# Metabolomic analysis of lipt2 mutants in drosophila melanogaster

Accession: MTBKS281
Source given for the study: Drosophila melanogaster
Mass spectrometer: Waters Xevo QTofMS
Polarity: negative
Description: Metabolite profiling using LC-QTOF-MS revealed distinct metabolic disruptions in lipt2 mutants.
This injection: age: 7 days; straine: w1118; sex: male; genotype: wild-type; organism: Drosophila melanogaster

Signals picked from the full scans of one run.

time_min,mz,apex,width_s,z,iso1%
0.12,92.926,5.1e0,8,-,-
0.14,202.989,2.0e1,7,-,-
0.15,134.895,8.8e0,6,-,-
0.16,240.969,1.2e1,7,-,-
0.18,234.978,9.1e0,5,-,-
0.18,114.053,6.1e0,4,-,-
0.19,158.942,6.1e0,18,-,-
0.19,172.828,6.1e0,5,-,-
0.19,224.974,3.0e0,7,-,-
0.21,100.933,5.1e0,5,-,-
0.22,202.100,6.1e0,8,-,-
0.24,157.993,1.7e1,5,-,-
0.24,60.022,4.1e0,12,-,-
0.25,218.007,1.0e1,9,-,-
0.25,94.929,4.1e0,11,-,-
0.26,70.946,1.5e1,6,-,-
0.28,110.899,1.1e1,6,-,-
0.28,178.944,4.1e0,6,-,-
0.29,128.958,1.6e1,5,-,-
0.29,120.960,3.6e0,4,-,-
0.31,119.036,1.6e1,17,-,-
0.32,144.973,1.0e1,11,-,-
0.32,118.968,6.1e0,5,-,-
0.32,92.926,6.1e0,8,-,-
0.33,160.937,1.5e1,14,-,-
0.36,242.970,5.0e0,8,-,-
0.36,118.974,4.1e0,6,-,-
0.37,202.987,2.1e1,6,-,-
0.37,102.957,7.5e0,11,-,-
0.37,60.020,5.1e0,9,-,-
0.37,112.894,3.0e0,6,-,-
0.38,240.971,1.8e1,7,-,-
0.38,157.993,1.8e1,6,-,-
0.38,188.974,5.4e0,6,-,-
0.38,120.931,4.9e0,11,-,-
0.39,132.947,2.5e1,15,-,-
0.40,116.929,3.1e1,15,-,-
0.40,143.981,5.1e0,6,-,-
0.40,144.921,4.0e0,6,-,-
0.40,158.679,3.0e0,3,-,-
